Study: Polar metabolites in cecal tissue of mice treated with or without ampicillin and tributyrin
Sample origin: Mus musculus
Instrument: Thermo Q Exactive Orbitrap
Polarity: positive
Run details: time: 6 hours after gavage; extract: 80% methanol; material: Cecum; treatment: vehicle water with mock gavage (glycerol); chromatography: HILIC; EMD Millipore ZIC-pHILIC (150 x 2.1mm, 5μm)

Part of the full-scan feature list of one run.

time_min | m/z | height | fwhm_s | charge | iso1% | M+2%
10.73 | 198.124 | 2.3e5 | 21 | - | - | -
10.73 | 197.005 | 1.0e5 | 14 | - | - | -
10.73 | 212.978 | 9.3e4 | 17 | - | - | -
10.73 | 190.996 | 8.2e4 | 21 | - | - | -
10.73 | 341.174 | 8.0e4 | 14 | - | - | -
10.73 | 213.094 | 7.7e4 | 64 | - | - | -
10.73 | 198.149 | 4.8e4 | 64 | - | - | -
10.73 | 228.952 | 3.9e4 | 16 | - | - | -
10.76 | 84.081 | 3.9e5 | 19 | - | - | -
10.76 | 235.080 | 1.7e5 | 48 | - | - | -
10.76 | 168.065 | 1.7e5 | 19 | - | - | -
10.76 | 243.060 | 1.2e5 | 17 | - | - | -
10.76 | 434.189 | 9.8e4 | 16 | - | - | -
10.76 | 144.149 | 9.2e4 | 25 | - | - | -
10.76 | 237.112 | 7.0e4 | 16 | - | - | -
10.76 | 126.055 | 6.4e4 | 12 | - | - | -
10.76 | 242.102 | 6.1e4 | 21 | - | - | -
10.76 | 215.094 | 5.8e4 | 43 | - | - | -
10.76 | 96.044 | 5.7e4 | 98 | - | - | -
10.76 | 144.113 | 4.0e4 | 19 | - | - | -
10.76 | 149.100 | 3.4e4 | 19 | - | - | -
10.76 | 147.092 | 3.4e4 | 25 | - | - | -
10.76 | 280.263 | 3.4e4 | 21 | - | - | -
10.80 | 104.107 | 4.3e5 | 14 | - | - | -
10.80 | 252.049 | 2.7e5 | 76 | - | - | -
10.80 | 276.126 | 1.5e5 | 19 | - | - | -
10.80 | 227.086 | 1.4e5 | 16 | - | - | -
10.80 | 280.133 | 9.9e4 | 19 | - | - | -
10.80 | 162.112 | 6.3e4 | 27 | - | - | -
10.80 | 215.103 | 5.5e4 | 27 | - | - | -
10.80 | 205.104 | 5.3e4 | 12 | - | - | -
10.80 | 105.067 | 5.3e4 | 12 | - | - | -
10.80 | 339.090 | 5.0e4 | 14 | - | - | -
10.80 | 155.118 | 4.4e4 | 73 | - | - | -
10.80 | 313.176 | 3.9e4 | 16 | - | - | -
10.80 | 192.123 | 3.8e4 | 12 | - | - | -
10.80 | 133.072 | 3.4e4 | 8 | - | - | -
10.80 | 132.065 | 3.3e4 | 10 | - | - | -
10.80 | 473.218 | 7.7e4 | 27 | 1 | 21 | -
10.83 | 99.091 | 6.5e4 | 17 | - | - | -
10.83 | 76.076 | 4.8e4 | 73 | - | - | -
10.83 | 108.057 | 4.4e4 | 10 | - | - | -
10.83 | 360.069 | 4.0e4 | 12 | - | - | -
10.83 | 128.082 | 3.8e4 | 23 | - | - | -
10.86 | 338.087 | 1.7e5 | 17 | - | - | -
10.86 | 160.108 | 1.3e5 | 12 | - | - | -
10.86 | 164.037 | 4.6e4 | 16 | - | - | -
10.86 | 216.159 | 3.3e4 | 23 | - | - | -
10.89 | 73.005 | 1.9e5 | 6 | - | - | -
10.89 | 103.086 | 1.7e5 | 73 | - | - | -
10.89 | 128.953 | 1.4e5 | 16 | - | - | -
10.89 | 144.927 | 1.2e5 | 16 | - | - | -
10.89 | 145.133 | 8.0e4 | 14 | - | - | -
10.89 | 198.171 | 6.2e4 | 14 | - | - | -
10.89 | 159.149 | 5.2e4 | 33 | - | - | -
10.89 | 146.165 | 4.9e4 | 25 | - | - | -
10.89 | 169.133 | 4.8e4 | 35 | - | - | -
10.89 | 193.134 | 4.6e4 | 92 | - | - | -
10.89 | 85.076 | 4.0e4 | 16 | - | - | -
10.89 | 215.139 | 3.8e4 | 19 | - | - | -
10.89 | 111.092 | 3.7e4 | 25 | - | - | -
10.93 | 142.134 | 1.6e5 | 14 | - | - | -
10.93 | 94.065 | 1.3e5 | 10 | - | - | -
10.93 | 176.092 | 1.2e5 | 14 | - | - | -
10.93 | 64.016 | 1.1e5 | 66 | - | - | -
10.93 | 130.134 | 8.0e4 | 10 | - | - | -
10.93 | 129.066 | 7.4e4 | 96 | - | - | -
10.93 | 175.058 | 6.7e4 | 14 | - | - | -
10.93 | 195.123 | 6.5e4 | 10 | - | - | -
10.93 | 125.107 | 6.3e4 | 12 | - | - | -
10.93 | 131.118 | 5.0e4 | 70 | - | - | -
10.93 | 170.129 | 4.8e4 | 29 | - | - | -
10.93 | 167.013 | 4.6e4 | 14 | - | - | -
10.93 | 154.086 | 4.2e4 | 79 | - | - | -
10.93 | 526.207 | 5.2e4 | 19 | 1 | 26 | -
10.96 | 106.086 | 2.2e5 | 52 | - | - | -
10.96 | 194.129 | 1.4e5 | 10 | - | - | -
10.96 | 91.095 | 5.3e4 | 16 | - | - | -
10.96 | 271.140 | 5.2e4 | 8 | - | - | -
10.96 | 145.985 | 4.3e4 | 12 | - | - | -
10.96 | 147.113 | 3.7e4 | 12 | - | - | -
10.99 | 130.050 | 1.7e5 | 10 | - | - | -
10.99 | 189.123 | 1.4e5 | 10 | - | - | -
10.99 | 277.089 | 1.3e5 | 8 | - | - | -
10.99 | 78.956 | 1.2e5 | 27 | - | - | -
10.99 | 159.113 | 8.9e4 | 6 | - | - | -
10.99 | 173.117 | 7.0e4 | 6 | - | - | -
11.00 | 488.177 | 3.9e4 | 15 | 1 | 16 | -
11.02 | 327.158 | 3.8e5 | 19 | - | - | -
11.02 | 117.067 | 3.2e5 | 21 | - | - | -
11.02 | 143.118 | 2.1e5 | 10 | - | - | -
11.02 | 123.096 | 2.0e5 | 10 | - | - | -
11.03 | 461.139 | 1.6e5 | 62 | 1 | 16 | 14
11.05 | 83.085 | 3.1e5 | 25 | - | - | -
11.05 | 121.087 | 2.4e5 | 12 | - | - | -
11.05 | 137.027 | 1.4e5 | 10 | - | - | -
11.09 | 221.186 | 2.7e5 | 8 | - | - | -
11.09 | 186.160 | 2.2e5 | 14 | - | - | -
11.15 | 104.141 | 4.7e5 | 10 | - | - | -
11.15 | 203.139 | 3.5e5 | 15 | - | - | -
